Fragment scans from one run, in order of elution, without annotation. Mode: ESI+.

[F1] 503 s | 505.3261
51.0716/585
133.0982/561
152.1074/731
189.1952/427
267.2119/366
321.1665/609
350.1837/633
376.8073/548
381.1820/414
461.2639/633
488.0295/427
498.9062/463
502.3889/402
502.5450/414
503.2726/414
503.3128/999
503.3773/414
503.4155/414

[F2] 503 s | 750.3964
174.1428/113
488.1878/100
663.4521/111
664.4415/111
685.4352/999
686.4443/308
687.4321/113
687.4695/154
691.3997/226
693.3495/285
695.3349/119
708.9760/101
709.3763/687
710.3730/443
711.3769/201
712.3528/250
712.4041/181
722.1322/107

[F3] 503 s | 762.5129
100.0756/505
103.0589/289
172.1158/295
383.1316/379
384.1360/488
423.2532/301
439.2065/415
440.2019/361
493.3203/355
495.2683/999
496.2696/530
511.8282/277
551.3229/602
552.3362/295
607.3675/361
607.4027/662
709.3258/674
725.3743/698

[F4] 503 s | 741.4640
308.1112/289
365.6708/352
383.1402/748
439.2029/521
495.2598/861
496.2703/471
497.6577/390
551.3257/628
552.3237/390
604.2831/358
607.3933/999
608.3743/308
667.3661/320
685.3851/421
685.4333/371
686.4316/421
738.5569/308
739.5077/352

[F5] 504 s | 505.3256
70.9337/981
111.1131/999
163.1409/999
203.1401/713
231.8652/660
262.8183/802
325.9354/678
371.2451/517
402.7828/535
436.3127/785
451.7255/731
455.7787/909
482.7892/856
485.3379/660
499.3198/500
502.2947/749
502.3079/660
503.3433/588

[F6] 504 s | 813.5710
58.0791/113
69.9714/83
97.1077/80
135.1012/168
147.0877/175
148.0815/78
148.1168/150
150.0377/78
150.0938/97
150.1270/999
151.1262/470
152.0718/80
156.1375/83
166.1315/115
255.2296/93
481.8057/85
488.3286/83
551.3502/85

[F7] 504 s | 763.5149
100.0749/285
102.1265/364
439.2018/344
441.2157/271
495.2636/394
496.2499/344
551.3250/605
552.3204/280
553.3260/330
607.3918/728
608.3790/271
613.3884/300
664.4514/320
683.4428/266
725.3751/999
726.3900/413
727.3870/379
731.7704/256

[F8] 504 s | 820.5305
95.1271/141
145.0825/130
158.0958/999
159.0993/165
160.0768/149
161.1047/544
162.1255/206
163.1275/144
269.0012/141
486.8255/125
548.3416/160
653.7487/135
685.4284/744
686.4367/679
687.4547/279
736.3326/138
804.3766/122
817.0731/181

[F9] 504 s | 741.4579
78.0701/282
328.0950/277
383.1411/435
408.2660/307
439.2082/569
440.1750/446
440.2108/430
495.2600/425
496.2729/328
551.3300/727
552.3246/492
607.3867/901
609.3971/312
664.4668/318
685.4394/999
686.4279/384
738.4960/563
738.5424/307

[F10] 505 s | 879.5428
101.1202/152
154.1220/146
163.1257/152
177.1500/168
213.1371/773
214.1550/543
215.1243/618
215.1649/385
216.1316/447
217.1032/999
218.1501/189
219.1110/261
220.1167/158
220.1662/152
220.2077/338
359.0593/152
545.3581/164
876.0928/155

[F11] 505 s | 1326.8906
313.9170/222
363.1783/291
439.2100/171
450.1362/259
495.2629/634
496.2510/171
496.2867/231
549.7874/180
551.3270/999
552.3392/462
552.3815/176
607.3868/953
608.3832/671
663.4451/564
664.4550/402
665.4673/217
666.4410/180
691.4168/240

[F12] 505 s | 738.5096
329.1702/285
384.1646/250
423.4089/255
439.2032/529
440.1945/325
495.2664/944
534.1354/295
551.3231/569
553.1013/255
567.9258/265
607.3962/999
663.4369/300
664.4159/245
685.4387/290
735.9708/275
736.4191/245
736.5055/250
738.5132/749

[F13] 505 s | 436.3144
205.1595/35
310.7900/37
351.2124/42
352.1871/40
352.2281/75
360.1995/36
364.2377/44
377.2251/35
379.9438/35
380.2524/149
381.2877/33
406.2812/55
413.9607/40
420.2912/137
420.3758/33
421.2953/44
427.0087/40
436.3198/999

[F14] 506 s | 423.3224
193.1528/89
197.0254/80
246.0854/85
266.0941/88
278.0754/128
316.1464/89
325.1564/89
346.1804/85
352.6764/122
353.1853/85
353.6591/80
391.2917/86
392.2565/99
393.2758/94
407.2932/238
408.2958/119
418.1342/86
423.3246/999

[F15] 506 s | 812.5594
136.9864/90
146.0974/126
147.0894/218
148.1106/313
149.1112/121
150.0159/88
150.1265/999
151.1252/375
152.1124/134
667.3051/97
685.4448/139
773.8394/87
779.2140/97
783.0023/82
808.5601/97
809.2225/98
810.5754/170
811.0580/82

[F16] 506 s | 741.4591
101.0623/330
192.0973/297
227.0265/302
363.1682/308
383.1330/356
439.1973/799
440.2060/297
495.2610/519
524.3416/313
551.3242/999
552.3294/319
607.3808/313
608.3856/578
662.4603/330
663.4565/519
685.4379/751
686.4408/313
739.5092/378

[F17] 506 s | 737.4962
281.2224/200
368.1264/189
383.1289/287
384.1571/196
495.2596/679
496.2715/324
551.3367/271
607.3825/377
613.3939/207
663.4659/226
685.4358/189
693.3939/336
699.4587/192
723.3958/211
734.9567/328
735.4714/279
735.5157/249
737.4931/999

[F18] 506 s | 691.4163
116.0856/75
134.1107/87
173.0363/81
177.0999/82
205.0854/78
226.9516/90
238.2032/82
251.0876/116
252.0979/103
335.0539/75
555.3510/97
619.8687/79
631.3788/84
687.4370/545
688.4486/999
688.5941/109
689.4427/233
689.5066/225

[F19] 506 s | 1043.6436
381.3332/387
382.3411/188
385.2474/202
385.2995/219
592.3713/210
647.4219/270
648.4414/168
664.3152/230
665.4554/194
685.4226/171
686.4113/205
686.4446/177
691.4143/959
691.9129/999
692.4086/317
692.9063/317
693.4162/432
693.9166/216

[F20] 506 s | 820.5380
129.8871/104
131.0602/98
150.8557/109
158.0261/98
158.0970/879
159.0975/185
160.1096/155
161.1065/364
162.1300/394
317.1877/94
360.2335/90
496.2508/92
570.4384/92
576.3674/92
685.4366/999
686.0482/104
686.4400/417
817.9029/98

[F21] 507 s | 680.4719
251.0401/63
327.0806/179
383.1407/431
384.1420/67
439.2016/725
440.2053/384
441.2045/71
495.2648/999
496.2697/475
497.2727/78
551.3280/869
552.3299/518
553.3359/118
607.3914/437
608.3901/210
609.3964/88
663.4514/115
664.4464/83

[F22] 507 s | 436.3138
196.9779/216
213.0831/287
218.1657/287
265.1210/333
273.1633/366
308.1988/385
351.2198/216
364.2358/261
378.2308/477
380.2133/340
380.2572/999
381.2583/535
398.2144/385
404.2746/235
406.2651/372
420.2830/255
421.4702/242
423.2249/222

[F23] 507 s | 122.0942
62.9636/241
68.9099/290
106.0657/524
107.0723/999
120.0781/283
122.0942/510

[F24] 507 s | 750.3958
388.2113/102
639.2955/78
647.4171/91
650.3237/78
654.3205/91
677.3223/84
685.4335/741
686.4359/238
693.3535/142
694.3677/91
695.3668/82
696.3323/116
696.3644/152
709.3766/999
710.3800/489
711.3838/380
712.3806/167
720.4757/78

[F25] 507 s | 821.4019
143.0698/100
156.1619/115
158.0958/999
158.1496/105
159.0984/265
161.1069/604
162.1246/186
163.1266/109
215.1422/105
489.2575/102
493.9973/100
495.2660/115
551.3104/117
596.4318/134
685.4333/951
686.3292/102
686.4319/460
687.4448/125

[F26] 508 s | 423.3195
255.1218/460
264.1011/619
278.0798/734
293.0601/442
350.2105/468
352.2505/451
352.6737/681
353.1857/460
353.6744/486
354.6717/795
392.2612/999
392.2946/592
407.2415/689
407.2748/689
408.2608/787
408.2957/619
408.4836/468
423.3140/760

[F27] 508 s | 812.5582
57.0718/113
98.1245/115
101.9185/125
135.1059/228
147.0902/353
148.1092/401
149.1060/247
149.1590/125
150.0954/122
150.1272/999
151.1255/345
152.0995/145
152.1229/127
153.1414/118
283.2621/115
380.7434/122
551.3286/208
763.5090/125

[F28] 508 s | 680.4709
327.0756/135
328.0827/49
383.1381/376
384.1412/67
439.1994/671
440.2037/255
495.2627/999
496.2661/424
497.2731/79
551.3244/799
552.3286/320
553.3323/72
607.3879/419
608.3898/286
609.3947/63
663.4476/144
664.4550/66
680.4639/68

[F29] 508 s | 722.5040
383.1416/40
439.1985/82
495.2651/117
496.2639/57
551.3252/78
607.3893/57
685.4347/999
686.4379/240

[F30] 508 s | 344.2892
51.0602/24
123.1067/24
136.9117/22
150.8163/26
202.1151/24
230.1539/60
231.9135/23
244.1668/59
245.1785/40
313.2487/25
314.2442/83
315.2506/43
328.2620/509
328.3651/24
329.2654/201
329.3180/22
330.2680/74
344.2936/999

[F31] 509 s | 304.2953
120.0779/218
122.0511/269
144.0163/320
145.0860/256
154.0651/237
156.1722/96
162.0874/275
181.0870/352
212.2348/999
213.2426/186
233.1975/243
235.1376/301
275.1369/199
302.1829/205

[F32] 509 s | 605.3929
116.0596/504
131.1626/466
161.0577/742
179.0669/761
189.0620/637
207.0656/856
225.0766/647
229.1905/485
233.1154/514
298.2820/476
322.1230/666
433.2313/476
433.2626/580
545.3785/742
546.3733/609
602.4566/723
603.4059/742
603.4274/999

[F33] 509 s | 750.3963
81.0490/72
255.1213/75
269.0891/88
637.3194/77
653.3073/71
679.4830/75
685.4329/568
686.4335/220
693.3482/226
694.3591/147
695.3596/137
696.3534/73
709.3794/999
710.3858/251
710.4867/97
711.3809/337
712.3670/180
713.3899/76

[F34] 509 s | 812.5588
84.9933/116
102.9679/150
112.8570/104
133.9906/127
135.1042/111
145.8542/118
147.0907/616
148.1089/276
149.1193/150
150.1271/999
151.1248/408
152.1079/118
152.1278/222
383.1545/125
551.3171/143
559.3724/131
685.4328/129
809.5370/106

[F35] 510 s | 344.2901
148.1092/22
174.0897/41
230.1545/88
231.1576/50
244.1655/26
245.1747/58
246.1881/29
258.1850/44
259.1835/24
286.2157/28
288.2303/23
314.2465/104
315.2555/37
320.2151/24
328.2633/717
329.2693/300
330.2705/57
344.2945/999

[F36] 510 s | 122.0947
69.0273/164
72.0513/59
92.0502/240
106.0624/460
107.0714/999
108.0752/232
118.0626/84
120.0824/190

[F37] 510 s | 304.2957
91.0516/358
103.0610/294
137.0912/254
146.0925/306
147.1127/312
150.0890/248
187.8071/364
201.1170/260
204.1315/237
204.1799/254
212.2340/999
246.2040/277
262.1139/225
277.0224/237
279.1034/243
286.2261/347
302.2283/219
304.2978/260

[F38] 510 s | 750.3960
387.2062/79
487.1838/101
521.2349/57
631.4604/60
632.4059/67
685.4326/154
686.4410/130
693.3422/225
694.3362/80
694.3860/106
695.3345/152
697.3641/68
709.3766/999
710.3806/495
711.3761/418
712.3840/189
713.3732/68
747.5428/58

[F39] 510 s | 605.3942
106.0753/491
133.0630/753
161.0581/409
162.0623/369
208.0691/377
225.0742/532
226.0828/409
265.3187/393
335.2178/393
363.1861/409
494.2867/442
523.0889/557
545.3745/639
564.4310/393
565.2210/450
602.4373/508
603.4156/999
603.8628/401

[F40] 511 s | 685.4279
122.0952/10
353.0583/5
383.1496/5
384.1436/7
397.0717/5
468.9226/5
496.2714/10
497.2670/9
498.2693/6
519.3542/5
614.2526/5
621.7935/6
683.3655/5
683.4004/7
683.4547/15
685.4349/999

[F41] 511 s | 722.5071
383.1416/44
439.2026/65
495.2650/102
496.2734/60
551.3201/70
607.3891/98
608.4058/43
663.4509/41
685.4344/999
686.4384/221

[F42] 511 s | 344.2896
87.8672/195
120.0804/180
134.0923/168
153.9543/188
174.1222/149
242.2384/168
248.1664/195
263.1641/210
269.1617/149
270.1782/226
281.0324/142
291.1185/153
298.3278/145
314.2477/268
328.2610/999
329.1853/161
329.2644/322
330.2840/180

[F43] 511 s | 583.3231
107.0823/210
213.2374/201
248.1476/265
308.9124/205
309.0523/251
363.1714/196
364.1924/283
497.2675/470
498.2778/278
539.4431/283
540.3322/310
556.6656/224
580.4369/201
581.2908/324
581.3536/762
581.4600/214
581.5120/219
583.3312/999

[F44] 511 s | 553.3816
99.0812/311
146.0398/340
233.2285/281
236.1618/355
238.1358/289
299.0571/326
332.2403/422
465.2275/326
476.0742/348
477.4345/377
507.0134/326
527.4094/296
544.8897/311
550.6370/459
551.3704/999
551.4299/407
551.6377/318
551.8812/340

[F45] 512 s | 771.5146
108.0795/999
109.0775/397
114.0977/283
135.1246/268
180.0043/242
255.1093/278
312.1708/309
439.1988/278
551.3146/376
552.3209/252
604.8568/247
608.3619/309
608.4699/247
685.4371/309
707.4519/258
737.8849/242
769.4005/304
769.8367/299

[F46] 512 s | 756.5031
94.0646/999
147.0686/360
149.0453/317
150.1289/305
310.9061/335
359.0298/317
572.3563/305
584.3853/311
664.4347/292
685.4327/481
686.4293/560
687.4302/426
696.3602/475
711.3679/408
712.3881/926
713.3915/591
725.1802/311
754.8339/597

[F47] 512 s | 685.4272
173.0755/9
351.9365/9
365.1534/10
440.2126/15
441.2213/11
451.4420/10
460.7938/9
496.2682/9
497.2762/12
505.3311/9
507.9675/9
541.5579/9
553.7334/9
582.7830/10
616.4387/12
645.3868/10
656.6527/12
685.4344/999

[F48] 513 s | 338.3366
97.1007/586
107.0841/999
128.1056/478
129.1100/445
149.1333/576
153.1057/597
160.8457/630
175.0370/554
175.0739/652
182.1924/554
184.8645/500
198.1303/510
227.1673/456
235.1104/521
256.2578/815
275.2197/532
279.2828/565
296.3298/684

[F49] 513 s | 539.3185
148.0718/31
149.0398/31
167.0563/34
168.9008/36
230.1590/31
244.8194/37
322.1875/36
441.2161/235
442.2220/142
443.2247/43
468.3271/31
497.2776/999
498.2810/324
499.2792/111
500.2852/33
537.3356/39
537.3986/34
539.3237/68

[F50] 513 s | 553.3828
95.0825/160
125.1358/164
156.0753/164
161.1311/185
164.2104/153
171.0598/167
270.2693/164
311.2811/171
313.1733/188
313.2719/181
372.9151/171
391.0416/188
543.2823/174
551.3507/341
551.4139/220
551.4564/231
551.6310/540
553.3850/999

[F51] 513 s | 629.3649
115.0754/132
225.0447/123
236.9941/105
251.0484/202
273.1631/105
284.2509/116
307.1075/253
363.1791/151
385.2303/114
419.2346/190
441.2104/105
445.3854/112
504.3404/114
580.4645/116
589.4279/109
619.4370/109
627.3903/109
629.3729/999

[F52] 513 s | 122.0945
93.0632/152
94.0025/170
105.1058/152
106.0630/999
107.0726/435
108.0648/233

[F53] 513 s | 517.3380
131.0806/123
147.0949/116
149.1321/105
250.8792/118
251.0437/999
251.1757/132
252.0468/151
253.0498/207
293.1416/135
307.0709/107
307.1090/579
308.1085/167
363.1745/718
364.1714/439
465.2652/107
515.3617/258
515.4130/177
515.4344/163

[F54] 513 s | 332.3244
91.0495/601
93.0651/590
106.8598/601
116.1005/340
129.9868/261
148.9863/556
152.0092/272
172.0975/318
208.1093/534
232.0986/431
240.2632/999
243.1154/261
248.0468/409
267.0818/590
277.1647/635
285.1678/465
304.2661/590
330.1909/488

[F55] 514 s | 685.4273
103.0953/14
165.1146/17
272.9986/15
384.1353/17
411.6674/14
440.1919/16
497.2921/25
499.2709/20
532.6873/15
571.0322/17
580.4837/15
606.1046/14
629.3761/20
674.2430/14
680.6722/17
682.4446/19
683.4232/26
685.4343/999

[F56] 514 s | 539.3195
108.0668/49
181.9694/58
254.8196/51
281.0558/67
343.9247/49
385.1633/66
427.4321/44
441.2149/341
442.2082/44
493.7448/53
497.2773/999
497.5068/47
498.2785/436
499.2775/79
499.4088/50
537.3364/58
537.3956/56
537.4525/52

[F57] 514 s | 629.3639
97.1156/96
179.1745/74
195.1021/102
203.0749/74
228.9859/77
251.0511/152
340.2177/98
420.2366/81
427.2839/88
485.0178/88
519.4757/93
525.5633/76
535.6959/79
584.9088/109
587.4339/88
627.3087/95
627.3829/162
629.3672/999

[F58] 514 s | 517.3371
123.1112/194
140.9587/190
187.0195/202
189.1569/186
189.9077/222
210.9701/226
251.0456/962
271.1437/206
307.1064/999
308.2579/190
325.0915/206
363.1706/841
364.1780/299
419.2395/190
420.2733/186
473.3499/206
515.3491/510
515.4246/247

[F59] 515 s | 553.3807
75.0813/181
156.0828/219
198.0630/177
219.1102/223
225.0513/173
226.9423/194
270.2824/190
284.2878/185
299.3181/194
371.1990/185
386.2154/211
446.3184/177
465.2533/190
491.4741/173
550.6294/270
551.3603/999
551.5427/198
551.6290/253

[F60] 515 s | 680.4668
101.0562/496
122.0992/850
242.1543/401
349.2681/417
381.1432/417
383.1340/621
393.1818/385
439.1969/921
440.2031/535
495.2614/921
551.3293/999
552.3326/897
607.3944/763
608.3993/464
677.4373/598
678.1088/441
678.4861/393
678.7729/464

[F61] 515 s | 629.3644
149.1322/50
151.0684/49
184.9810/52
255.1534/52
313.1840/55
328.1528/51
349.2682/53
441.5294/66
496.2514/66
606.1538/55
616.2659/64
623.3470/61
625.4259/57
626.4067/59
627.3835/110
627.4179/89
627.5155/70
629.3693/999

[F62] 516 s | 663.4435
129.1689/198
246.1821/191
251.0535/165
253.2209/162
307.1144/237
327.0737/386
383.1447/637
384.1324/257
439.2047/854
440.2044/277
441.2158/162
495.2641/999
496.2668/580
551.3275/412
552.3294/260
607.3820/208
661.4601/501
663.4451/254

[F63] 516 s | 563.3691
123.0847/96
158.9639/117
163.1537/98
184.8998/109
226.9514/101
229.1577/126
268.8446/105
273.1566/94
359.1688/84
427.3623/103
448.3898/98
451.8525/92
560.3809/92
561.3495/90
561.3987/245
561.4651/92
561.5016/151
563.3691/999

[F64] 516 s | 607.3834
221.0887/333
234.1074/357
299.0566/690
327.0761/654
328.0728/291
328.0930/428
355.0802/375
384.1628/458
409.1393/315
439.2084/571
440.1974/357
492.3219/285
495.2585/999
496.2648/565
497.2869/303
552.3259/505
605.4083/577
607.3759/619

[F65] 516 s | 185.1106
98.9603/759
116.9729/999
118.9661/699
127.0468/699
128.0471/659
141.0651/779
142.0479/819
142.0716/779
143.0777/879
145.0742/679
155.0620/739
156.0854/859
166.0572/659
167.0693/699
168.0844/999
169.0665/799
170.0793/779
171.0547/979

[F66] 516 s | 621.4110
121.1031/84
159.1640/116
162.0952/86
172.0819/84
226.9514/109
241.1303/86
399.1243/90
405.2474/92
421.2329/93
439.2140/88
495.2719/286
511.2657/84
521.4511/99
551.3261/105
553.3870/84
619.4111/191
619.7394/101
621.4188/999

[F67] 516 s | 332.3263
90.9497/277
91.0510/226
118.0625/284
118.1339/258
128.9541/251
149.0714/206
158.9657/245
186.8781/316
207.1283/309
235.1227/316
235.8313/226
240.2693/999
241.2849/226
257.2433/322
274.1806/226
278.1830/193
330.3559/335
332.3313/754

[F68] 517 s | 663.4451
117.0934/252
327.0776/257
328.0757/398
379.8579/233
383.1386/859
387.3779/281
438.2729/252
439.2043/572
440.1960/344
495.2581/926
496.2618/534
498.2794/233
526.3711/369
551.3305/999
661.4377/582
661.4573/286
661.4727/466
663.4456/393

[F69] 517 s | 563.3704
130.0049/148
158.9630/123
163.1027/129
195.1772/138
216.9151/138
223.2454/163
277.1712/157
293.1143/135
379.1833/132
419.2130/135
419.3230/126
436.8865/126
523.3797/181
524.8561/154
543.1151/141
560.3947/132
561.3969/538
563.3740/999

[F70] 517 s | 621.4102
122.0905/97
158.9731/110
161.1033/136
236.1338/113
251.1851/104
252.1513/124
323.0955/104
433.2621/97
456.1993/101
495.2672/168
507.1736/108
553.3586/101
578.5238/97
579.4479/97
607.3987/168
617.3998/99
619.3891/113
621.4194/999

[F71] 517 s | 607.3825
117.0998/408
129.0693/408
147.0611/443
186.0897/426
204.0744/443
240.9586/495
241.9654/417
370.3442/417
418.9833/434
436.7617/443
485.7719/434
494.4614/408
495.2551/938
521.4417/547
551.3116/764
604.3832/521
605.4117/999
607.3795/434

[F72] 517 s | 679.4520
257.9364/141
259.1077/113
329.0690/116
373.2957/126
383.1500/316
439.2053/211
440.2219/203
495.2588/164
502.5181/116
551.3248/216
552.3387/236
607.3777/267
608.3923/205
663.4382/211
663.4998/144
677.4558/319
677.9182/144
679.4609/999

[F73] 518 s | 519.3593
95.0882/225
109.0664/201
121.1043/287
131.0851/205
163.1434/210
171.0598/249
178.0545/253
189.1623/234
197.9706/210
200.8007/277
352.2277/210
407.2326/650
408.2421/330
444.3399/205
479.3272/215
516.3701/205
517.3633/784
519.3556/999

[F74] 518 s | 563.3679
110.1041/304
128.0335/344
133.0934/351
175.1502/311
226.9541/490
289.2966/285
291.1785/377
310.2950/311
334.1400/370
415.4193/278
423.4005/271
522.4193/278
523.4025/529
525.4171/417
560.3757/324
561.3903/999
561.4411/311
561.4993/291

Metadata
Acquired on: maXis
Study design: A library of known pharmacologically active compounds was pooled by plate row and analysed by LC-MS/MS to build reference spectra for a spectral library. Each run holds a pool of compounds from one library stock plate, with no biological comparison.
Dose: 10 µM
Run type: standard
Extract: methanol
Dataset: NIH Pharmacologically Active Library
